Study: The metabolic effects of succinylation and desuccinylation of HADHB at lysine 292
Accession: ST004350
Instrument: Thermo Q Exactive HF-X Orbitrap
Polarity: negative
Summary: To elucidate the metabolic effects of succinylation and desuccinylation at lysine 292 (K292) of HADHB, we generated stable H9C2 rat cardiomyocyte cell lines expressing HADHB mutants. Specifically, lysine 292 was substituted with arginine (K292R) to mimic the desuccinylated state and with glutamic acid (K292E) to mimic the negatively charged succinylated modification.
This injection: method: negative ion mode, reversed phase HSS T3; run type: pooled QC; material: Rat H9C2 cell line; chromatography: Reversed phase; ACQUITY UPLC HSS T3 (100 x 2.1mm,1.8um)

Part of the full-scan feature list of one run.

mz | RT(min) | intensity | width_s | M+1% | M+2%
471.3245 | 5.99 | 5.6e7 | 6 | 42 | 10
325.2009 | 5.99 | 1.6e7 | 5 | 20 | -
117.9275 | 5.99 | 1.4e7 | 85 | 9 | -
161.0595 | 6.03 | 1.4e7 | 5 | 14 | -
146.0362 | 6.03 | 7.1e6 | 4 | - | -
144.1098 | 6.04 | 1.7e9 | 4 | 8 | 1
143.1066 | 6.04 | 1.5e8 | 4 | - | -
89.0234 | 6.04 | 3.7e7 | 26 | - | -
226.1140 | 6.04 | 1.1e7 | 6 | - | -
556.4226 | 6.04 | 8.1e6 | 3 | 47 | -
88.0393 | 6.04 | 7.6e6 | 85 | - | -
493.3095 | 6.04 | 7.4e6 | 8 | 35 | -
114.9330 | 6.04 | 7.2e6 | 83 | - | -
112.0505 | 6.04 | 6.7e6 | 334 | - | -
204.1316 | 6.04 | 6.4e6 | 4 | - | -
225.1485 | 6.05 | 1.4e7 | 4 | - | -
213.1491 | 6.10 | 9.0e6 | 8 | - | -
177.0915 | 6.13 | 2.3e7 | 4 | 9 | -
293.1749 | 6.15 | 3.0e7 | 5 | 19 | -
167.1066 | 6.15 | 1.5e7 | 4 | 10 | -
257.1755 | 6.15 | 9.2e6 | 4 | 18 | -
236.1047 | 6.15 | 8.6e6 | 4 | 24 | -
155.1065 | 6.16 | 1.3e7 | 4 | 11 | -
489.2124 | 6.18 | 1.2e7 | 5 | 33 | 9
89.0234 | 6.19 | 3.0e7 | 4 | - | -
221.1030 | 6.20 | 3.1e7 | 4 | 15 | 7
281.1244 | 6.20 | 1.1e7 | 5 | 19 | -
149.0595 | 6.20 | 6.6e6 | 6 | 9 | -
299.0271 | 6.24 | 1.3e7 | 5 | - | -
259.0967 | 6.25 | 8.7e6 | 5 | 18 | -
89.0234 | 6.26 | 2.7e7 | 9 | - | -
194.0815 | 6.28 | 7.4e6 | 5 | 12 | -
169.1221 | 6.28 | 6.6e6 | 9 | 11 | -
247.1333 | 6.29 | 7.8e6 | 5 | 20 | -
395.3105 | 6.30 | 2.9e7 | 4 | 41 | 10
455.3321 | 6.30 | 9.0e6 | 4 | - | -
87.0439 | 6.31 | 6.3e6 | 7 | - | -
211.1338 | 6.36 | 2.4e8 | 5 | 14 | 1
239.1285 | 6.36 | 4.6e7 | 5 | 15 | -
167.1433 | 6.36 | 2.9e7 | 5 | 12 | -
195.1380 | 6.36 | 2.2e7 | 5 | 12 | -
154.0624 | 6.36 | 1.5e7 | 5 | - | -
489.2125 | 6.36 | 1.3e7 | 6 | 28 | -
251.1278 | 6.36 | 1.1e7 | 5 | 18 | -
526.3173 | 6.38 | 1.6e7 | 4 | 25 | -
761.5786 | 6.38 | 1.5e7 | 33 | 41 | -
524.2995 | 6.38 | 1.1e7 | 37 | - | -
522.2853 | 6.38 | 1.0e7 | 35 | 34 | -
436.3374 | 6.38 | 8.1e6 | 6 | - | -
160.1415 | 6.39 | 5.4e8 | 5 | 10 | -
722.5130 | 6.39 | 1.2e7 | 31 | - | -
227.1639 | 6.39 | 8.2e6 | 6 | 16 | -
819.5902 | 6.39 | 6.5e6 | 30 | 47 | -
157.1224 | 6.40 | 3.7e8 | 6 | 11 | 1
473.2194 | 6.40 | 8.2e7 | 6 | 28 | 7
299.0270 | 6.40 | 1.5e7 | 6 | - | -
574.3487 | 6.41 | 7.9e6 | 4 | 37 | -
816.5756 | 6.41 | 7.1e6 | 31 | - | -
498.2630 | 6.43 | 3.7e7 | 7 | 24 | -
293.1750 | 6.43 | 3.0e7 | 5 | 19 | -
818.5952 | 6.43 | 1.2e7 | 31 | - | -
449.1734 | 6.43 | 1.0e7 | 6 | 25 | 28
750.5416 | 6.43 | 8.1e6 | 30 | 51 | -
359.0479 | 6.43 | 7.4e6 | 6 | 28 | 18
311.1865 | 6.44 | 6.5e6 | 5 | 16 | -
249.1487 | 6.46 | 9.0e6 | 6 | - | -
544.3063 | 6.46 | 6.9e6 | 7 | 29 | -
291.1243 | 6.47 | 1.1e8 | 5 | 19 | 3
313.2376 | 6.47 | 1.6e7 | 10 | 21 | -
371.0638 | 6.49 | 1.4e7 | 10 | 40 | 23
87.0438 | 6.50 | 9.5e6 | 6 | - | -
450.2637 | 6.51 | 1.7e7 | 8 | 24 | -
278.1884 | 6.51 | 8.1e6 | 6 | 18 | 33
302.2334 | 6.52 | 3.4e7 | 5 | 19 | -
790.5589 | 6.52 | 1.1e7 | 31 | - | -
478.2936 | 6.52 | 9.9e6 | 8 | 29 | -
552.3280 | 6.54 | 3.4e7 | 7 | 30 | 8
500.2753 | 6.59 | 1.2e8 | 7 | 27 | -
455.3320 | 6.59 | 4.7e7 | 4 | 47 | 10
792.6296 | 6.59 | 1.2e7 | 3 | 47 | -
599.3166 | 6.59 | 9.8e6 | 35 | - | -
431.2848 | 6.59 | 6.7e6 | 4 | 43 | -
395.3104 | 6.60 | 1.3e8 | 4 | 42 | 10
524.2750 | 6.60 | 7.8e7 | 6 | 27 | -
394.3042 | 6.60 | 8.6e6 | 4 | - | -
89.0234 | 6.61 | 1.9e7 | 12 | - | -
277.1814 | 6.61 | 1.2e7 | 4 | - | -
235.1339 | 6.61 | 6.7e6 | 5 | 15 | -
536.2624 | 6.64 | 1.5e7 | 6 | - | -
499.3331 | 6.64 | 1.2e7 | 6 | - | -
476.2789 | 6.64 | 1.0e7 | 10 | 24 | -
537.2658 | 6.64 | 8.8e6 | 6 | 38 | -
548.3636 | 6.64 | 7.8e6 | 7 | 55 | -
109.0829 | 6.64 | 6.5e6 | 6 | - | -
436.3361 | 6.65 | 8.1e8 | 6 | 46 | 11
873.6759 | 6.65 | 5.9e7 | 4 | - | -
874.6885 | 6.65 | 5.3e7 | 5 | 46 | 15
435.3309 | 6.65 | 2.2e7 | 6 | - | -
472.3146 | 6.65 | 1.8e7 | 6 | 48 | 31
578.3440 | 6.65 | 9.4e6 | 7 | 27 | -
602.3441 | 6.65 | 7.4e6 | 7 | - | -
315.2544 | 6.65 | 6.9e6 | 10 | 17 | -
171.1377 | 6.66 | 1.0e8 | 5 | 11 | -
93.0001 | 6.66 | 1.6e7 | 5 | - | -
313.0789 | 6.67 | 1.4e8 | 5 | - | -
297.0468 | 6.67 | 2.1e7 | 5 | 29 | 15
314.0773 | 6.69 | 3.5e7 | 5 | - | -
315.0741 | 6.69 | 2.1e7 | 5 | 26 | 6
134.8934 | 6.70 | 4.2e7 | 25 | 11 | 32
485.2811 | 6.70 | 1.2e7 | 46 | - | -
84.0081 | 6.71 | 6.9e6 | 20 | - | -
526.2937 | 6.72 | 4.7e7 | 7 | 29 | 6
619.2857 | 6.72 | 1.1e7 | 13 | 28 | -
255.1597 | 6.72 | 6.5e6 | 5 | 18 | 93
271.2281 | 6.77 | 4.8e7 | 7 | 18 | 2
367.2114 | 6.77 | 2.7e7 | 5 | 20 | -
584.5306 | 6.77 | 1.5e7 | 5 | 61 | -
388.1532 | 6.77 | 1.3e7 | 5 | 24 | -
583.5304 | 6.77 | 9.1e6 | 5 | - | -
309.1528 | 6.79 | 8.4e6 | 5 | 20 | 6
452.2760 | 6.80 | 3.4e7 | 5 | 23 | 4
319.1545 | 6.81 | 2.2e7 | 4 | 18 | -
554.3469 | 6.82 | 2.4e7 | 4 | 31 | 5
295.2279 | 6.82 | 1.1e7 | 5 | 20 | -
502.2940 | 6.82 | 8.2e6 | 9 | 25 | -
277.1795 | 6.84 | 9.0e7 | 4 | 17 | 2
221.1534 | 6.85 | 1.9e8 | 4 | 15 | 2
248.1658 | 6.85 | 7.8e6 | 4 | - | -
187.1664 | 6.86 | 2.9e8 | 4 | 11 | 1
269.2110 | 6.86 | 5.5e7 | 7 | 17 | -
185.1541 | 6.86 | 2.0e7 | 11 | - | -
223.0274 | 6.86 | 1.8e7 | 9 | 16 | 10
239.0585 | 6.86 | 8.6e6 | 9 | 20 | 12
186.1604 | 6.86 | 7.6e6 | 4 | - | -
307.1895 | 6.87 | 6.3e6 | 4 | - | -
233.1533 | 6.89 | 1.5e8 | 4 | 17 | 1
84.0080 | 6.90 | 8.8e6 | 4 | - | -
293.2126 | 6.90 | 8.7e6 | 6 | 21 | -
478.2940 | 6.91 | 3.8e7 | 8 | 23 | -
580.3584 | 6.92 | 9.8e6 | 5 | 31 | -
283.2645 | 6.94 | 3.5e8 | 7 | 21 | 2
436.2846 | 6.94 | 6.9e7 | 5 | 23 | -
373.0438 | 6.94 | 6.2e7 | 5 | 31 | 19
199.1691 | 6.94 | 9.8e6 | 5 | - | -
295.1217 | 6.95 | 3.2e7 | 4 | 25 | 10
279.0913 | 6.95 | 7.5e6 | 4 | 22 | -
433.0650 | 6.95 | 6.7e6 | 4 | 36 | -
438.2989 | 6.96 | 6.6e6 | 4 | 17 | -
265.1474 | 6.97 | 5.6e7 | 6 | 13 | 4
297.2422 | 6.97 | 2.8e7 | 6 | 20 | -
306.2209 | 6.97 | 2.0e7 | 4 | 19 | 29
473.2804 | 6.97 | 1.3e7 | 35 | - | -
84.0081 | 6.97 | 1.2e7 | 7 | - | -
463.2826 | 6.97 | 6.6e6 | 6 | 23 | -
311.1671 | 6.99 | 9.6e7 | 14 | 20 | 4
134.8934 | 6.99 | 7.2e7 | 10 | 12 | 33
297.1514 | 6.99 | 4.6e7 | 5 | 19 | 4
748.5266 | 6.99 | 1.9e7 | 21 | 43 | -
483.2733 | 6.99 | 1.9e7 | 7 | 24 | -
747.5163 | 6.99 | 1.9e7 | 8 | - | -
309.1729 | 6.99 | 1.7e7 | 14 | 18 | -
773.5285 | 6.99 | 1.6e7 | 9 | 55 | 24
146.9958 | 6.99 | 1.6e7 | 7 | 7 | 31
746.5077 | 6.99 | 8.9e6 | 16 | - | -
745.5008 | 6.99 | 7.2e6 | 9 | - | -
158.9378 | 7.00 | 4.5e7 | 18 | - | -
311.2952 | 7.00 | 2.5e7 | 7 | 22 | 3
353.2006 | 7.00 | 1.1e7 | 7 | 19 | -
433.1412 | 7.01 | 1.0e7 | 4 | - | -
371.2824 | 7.02 | 8.0e6 | 16 | - | -
106.0397 | 7.04 | 3.0e7 | 3 | - | -
462.3002 | 7.04 | 1.2e7 | 5 | - | -
283.1365 | 7.04 | 8.9e6 | 4 | 16 | -
165.0397 | 7.05 | 1.5e8 | 4 | - | -
149.0088 | 7.05 | 2.1e7 | 4 | - | -
166.0389 | 7.05 | 1.3e7 | 4 | 9 | -
167.0366 | 7.05 | 1.0e7 | 4 | - | -
225.0614 | 7.05 | 6.8e6 | 4 | - | -
199.1690 | 7.06 | 1.1e8 | 4 | 12 | -
370.2784 | 7.06 | 3.1e7 | 16 | - | -
293.1779 | 7.06 | 1.8e7 | 9 | 19 | 5
295.2278 | 7.06 | 1.4e7 | 9 | 20 | -
253.1263 | 7.06 | 8.5e6 | 5 | 15 | -
325.1849 | 7.07 | 6.9e7 | 13 | 18 | 4
249.1487 | 7.07 | 1.9e7 | 5 | - | -
431.1501 | 7.07 | 6.9e6 | 8 | 30 | -
213.1857 | 7.07 | 6.4e6 | 8 | 15 | -
250.1438 | 7.10 | 1.7e8 | 4 | 15 | 2
277.1654 | 7.11 | 8.3e7 | 4 | 21 | 7
337.1872 | 7.11 | 3.2e7 | 4 | 23 | -
313.1422 | 7.11 | 8.6e6 | 4 | 20 | 36
301.1645 | 7.11 | 7.7e6 | 4 | 23 | -
299.2576 | 7.14 | 2.2e7 | 6 | 22 | 2
379.3133 | 7.17 | 3.2e7 | 4 | - | -
380.3185 | 7.17 | 2.2e7 | 5 | 31 | 7
106.0400 | 7.17 | 1.4e7 | 5 | - | -
439.3378 | 7.17 | 8.1e6 | 4 | - | -
297.2421 | 7.22 | 2.8e7 | 8 | 19 | -
519.2491 | 7.22 | 6.4e6 | 4 | 36 | 43
215.1981 | 7.24 | 4.8e7 | 4 | 15 | 1
250.1438 | 7.27 | 2.3e7 | 5 | 16 | -
572.4836 | 7.27 | 8.5e6 | 9 | 39 | 36
271.2281 | 7.27 | 6.4e6 | 5 | 19 | -
301.2179 | 7.29 | 1.7e7 | 4 | 24 | -
106.0401 | 7.32 | 5.8e7 | 5 | 5 | -
447.0653 | 7.32 | 6.5e6 | 8 | - | -
437.2890 | 7.34 | 1.2e7 | 3 | 25 | 3
239.0591 | 7.36 | 6.9e7 | 4 | 18 | 10
223.0274 | 7.36 | 3.8e7 | 4 | 15 | 10
165.0397 | 7.36 | 1.4e7 | 4 | - | -
327.2313 | 7.40 | 3.0e7 | 4 | 22 | 3
271.2279 | 7.40 | 2.0e7 | 5 | 19 | 2
229.2139 | 7.41 | 1.6e8 | 5 | 16 | 2
227.2006 | 7.42 | 5.4e7 | 5 | 20 | -
303.2315 | 7.49 | 8.9e7 | 4 | 21 | 2
339.1987 | 7.49 | 2.6e7 | 23 | 23 | -
253.2171 | 7.50 | 4.2e7 | 6 | 18 | 1
389.2888 | 7.52 | 1.4e7 | 4 | 24 | -
365.2451 | 7.52 | 8.7e6 | 4 | 21 | 30
329.2491 | 7.54 | 2.5e7 | 4 | 24 | 3
407.2480 | 7.55 | 1.6e7 | 5 | 36 | 14
301.2179 | 7.55 | 1.0e7 | 5 | 24 | -
279.2316 | 7.57 | 9.8e7 | 4 | 20 | 2
241.2162 | 7.63 | 3.9e7 | 5 | 18 | 2
365.2456 | 7.63 | 2.6e7 | 4 | 22 | 32
389.2886 | 7.63 | 2.1e7 | 7 | 22 | 3
313.2752 | 7.66 | 1.9e7 | 4 | 22 | -
130.0400 | 7.68 | 6.4e6 | 7 | - | -
83.0241 | 7.69 | 6.8e6 | 5 | - | -
305.2485 | 7.70 | 1.3e7 | 5 | 21 | -
267.2327 | 7.71 | 1.6e7 | 5 | 15 | -
328.2311 | 7.71 | 6.7e6 | 19 | - | -
351.1858 | 7.75 | 3.3e7 | 4 | 30 | 12
165.0397 | 7.75 | 2.7e7 | 5 | - | -
239.0590 | 7.76 | 4.7e7 | 4 | 17 | 10
223.0273 | 7.76 | 2.8e7 | 4 | 17 | 10
313.0790 | 7.76 | 1.6e7 | 5 | - | -
106.0397 | 7.79 | 3.2e8 | 3 | 6 | -
145.0513 | 7.79 | 2.2e7 | 3 | 7 | -
107.0352 | 7.79 | 1.9e7 | 5 | - | -
131.0350 | 7.79 | 1.5e7 | 3 | 6 | -
130.0399 | 7.79 | 1.3e7 | 3 | 6 | 8
83.0241 | 7.79 | 1.2e7 | 8 | 4 | -
157.0511 | 7.79 | 9.3e6 | 3 | 7 | -
172.0617 | 7.79 | 7.9e6 | 3 | - | -
133.0507 | 7.79 | 7.8e6 | 3 | - | -
120.0558 | 7.79 | 6.6e6 | 3 | - | -
118.0397 | 7.79 | 6.4e6 | 3 | - | -
305.2482 | 7.80 | 1.2e7 | 5 | 22 | -
311.2952 | 7.83 | 1.4e7 | 5 | 25 | -
331.2642 | 7.83 | 9.2e6 | 5 | 25 | -
107.0353 | 7.88 | 2.3e7 | 5 | 5 | -
145.0510 | 7.88 | 1.7e7 | 5 | - | -
585.5099 | 7.88 | 1.2e7 | 4 | 36 | 7
365.2470 | 7.88 | 1.2e7 | 4 | 18 | 29
299.2576 | 7.89 | 1.2e7 | 5 | 20 | -
255.2318 | 7.90 | 6.8e8 | 5 | 17 | 2
511.4741 | 7.90 | 2.3e7 | 5 | 38 | 7
342.2461 | 7.90 | 1.4e7 | 11 | 22 | 7
131.0350 | 7.92 | 1.0e7 | 5 | - | -
537.4865 | 7.97 | 7.2e6 | 6 | 40 | -
281.2485 | 7.98 | 4.1e8 | 5 | 20 | 2
563.5036 | 7.98 | 1.2e7 | 3 | 41 | 8
165.0397 | 7.99 | 1.5e7 | 8 | - | -
223.0274 | 7.99 | 1.2e7 | 10 | 17 | -
239.0590 | 8.01 | 1.5e7 | 9 | - | -
286.2200 | 8.02 | 6.4e6 | 5 | 21 | -
128.0344 | 8.04 | 7.0e6 | 6 | 6 | -
393.2768 | 8.06 | 1.3e7 | 4 | 22 | 35
417.3212 | 8.06 | 1.2e7 | 4 | 25 | 4
613.5434 | 8.06 | 6.6e6 | 3 | 38 | -
106.0398 | 8.08 | 3.3e8 | 7 | 6 | -
145.0512 | 8.08 | 2.6e7 | 8 | 7 | -
107.0352 | 8.08 | 2.5e7 | 8 | 5 | 13
131.0350 | 8.08 | 1.9e7 | 7 | - | -
83.0241 | 8.08 | 1.3e7 | 7 | 4 | -
130.0399 | 8.08 | 1.1e7 | 7 | - | -
172.0618 | 8.08 | 7.9e6 | 7 | - | -
157.0511 | 8.09 | 9.9e6 | 7 | - | -
133.0507 | 8.09 | 7.4e6 | 7 | - | -
118.0401 | 8.09 | 7.2e6 | 7 | 6 | -
186.0771 | 8.09 | 6.5e6 | 7 | 9 | -
120.0558 | 8.09 | 6.5e6 | 7 | - | -
393.2767 | 8.25 | 2.2e7 | 5 | 24 | 32
269.2487 | 8.26 | 3.6e7 | 5 | 18 | 2
341.3065 | 8.30 | 6.6e6 | 4 | 22 | -
313.0789 | 8.42 | 3.1e7 | 4 | - | -
165.0397 | 8.42 | 2.3e7 | 4 | - | -
239.0590 | 8.42 | 1.2e7 | 6 | 18 | 9
223.0273 | 8.42 | 1.0e7 | 8 | 16 | 10
91.0207 | 8.42 | 9.6e6 | 3 | - | -
314.0774 | 8.42 | 8.4e6 | 4 | - | -
106.0397 | 8.50 | 1.2e8 | 6 | 5 | -
269.2487 | 8.50 | 4.1e7 | 6 | 19 | 2
417.3210 | 8.50 | 1.8e7 | 5 | 25 | 5
83.0241 | 8.50 | 7.6e6 | 5 | - | -
145.0512 | 8.50 | 7.3e6 | 3 | - | -
295.2631 | 8.51 | 9.2e6 | 7 | 19 | 2
283.2643 | 8.64 | 5.7e8 | 7 | 20 | 2
567.5344 | 8.64 | 2.8e7 | 5 | 41 | 10
319.2399 | 8.64 | 6.5e6 | 5 | 22 | 32
747.5156 | 8.73 | 4.9e7 | 3 | 66 | 26
309.2780 | 8.73 | 4.4e7 | 5 | 23 | -
485.2810 | 8.73 | 4.3e7 | 11 | 30 | -
773.5280 | 8.73 | 3.9e7 | 3 | 55 | 19
746.5075 | 8.73 | 1.4e7 | 6 | - | -
473.2801 | 8.73 | 1.4e7 | 8 | 33 | -
745.4999 | 8.73 | 1.2e7 | 3 | - | -
819.5134 | 8.73 | 1.1e7 | 3 | 47 | -
367.3578 | 8.73 | 9.7e6 | 3 | - | -
772.5245 | 8.73 | 7.9e6 | 4 | - | -
141.0158 | 8.74 | 4.3e8 | 3 | 5 | 1
885.5503 | 8.74 | 5.8e7 | 4 | 51 | 18
223.0182 | 8.74 | 4.0e7 | 2 | - | -
883.5313 | 8.74 | 3.8e7 | 4 | 48 | -
599.3166 | 8.74 | 2.5e7 | 3 | 30 | -
365.2662 | 8.74 | 1.6e7 | 3 | - | -
722.5130 | 8.74 | 1.4e7 | 7 | 41 | 23
156.9899 | 8.74 | 1.4e7 | 2 | - | -
509.2876 | 8.74 | 1.3e7 | 3 | 29 | -
750.5423 | 8.74 | 1.1e7 | 7 | 40 | 15
134.0464 | 8.74 | 1.1e7 | 9 | - | -
619.2856 | 8.74 | 1.0e7 | 3 | 14 | -
597.3054 | 8.74 | 1.0e7 | 3 | 32 | -
483.2734 | 8.74 | 9.8e6 | 4 | - | -
464.3131 | 8.74 | 9.3e6 | 4 | - | -
621.3001 | 8.74 | 7.0e6 | 2 | 19 | -
232.9749 | 8.76 | 5.6e7 | 4 | 8 | 89
217.0022 | 8.76 | 3.1e7 | 4 | 7 | -
480.3104 | 8.76 | 1.5e7 | 5 | - | -
235.9730 | 8.76 | 1.2e7 | 4 | - | -
281.2485 | 8.76 | 9.8e6 | 17 | 25 | -
339.1984 | 8.76 | 9.1e6 | 5 | 22 | -
201.0241 | 8.76 | 8.7e6 | 3 | - | -
128.0345 | 8.77 | 2.9e7 | 20 | 6 | -
236.9696 | 8.77 | 2.0e7 | 4 | 11 | 16
325.1850 | 8.77 | 1.1e7 | 4 | 18 | -
790.5591 | 8.77 | 1.1e7 | 5 | 47 | -
818.5950 | 8.77 | 1.0e7 | 7 | 57 | 23
208.9298 | 8.77 | 9.6e6 | 4 | 7 | 36
231.9783 | 8.77 | 7.5e6 | 4 | - | -
311.1670 | 8.77 | 6.4e6 | 4 | 21 | -
816.5761 | 8.77 | 6.3e6 | 5 | 46 | -
761.5785 | 8.78 | 1.6e7 | 7 | 47 | -
88.0393 | 8.82 | 9.0e6 | 13 | 5 | -
78.9580 | 8.83 | 1.2e7 | 4 | - | -
114.0551 | 8.83 | 9.8e6 | 35 | 7 | -
87.0077 | 8.85 | 7.3e6 | 8 | - | -
89.0234 | 8.87 | 2.3e7 | 8 | - | -
201.9565 | 8.88 | 1.2e7 | 10 | - | -
116.9275 | 8.89 | 1.6e8 | 23 | 0 | 3
117.9275 | 8.89 | 1.8e7 | 25 | 8 | -
158.9378 | 8.89 | 1.3e7 | 8 | 12 | 4
114.9330 | 8.89 | 8.3e6 | 23 | - | -
89.0234 | 8.92 | 2.2e7 | 3 | - | -
547.9578 | 8.97 | 6.3e6 | 27 | 15 | 9
89.0234 | 8.99 | 2.6e7 | 4 | - | -
87.0077 | 8.99 | 8.8e6 | 8 | - | -
87.0078 | 9.19 | 1.0e7 | 11 | - | -
87.0078 | 9.29 | 1.0e7 | 6 | - | -
87.0078 | 9.46 | 1.1e7 | 12 | - | -
89.0234 | 9.50 | 4.0e7 | 38 | - | -
87.0078 | 9.57 | 9.7e6 | 5 | - | -
87.0078 | 9.62 | 1.0e7 | 3 | - | -
83.0241 | 9.63 | 7.4e6 | 4 | - | -
87.0077 | 9.71 | 1.1e7 | 9 | - | -
89.0234 | 9.93 | 4.3e7 | 19 | - | -
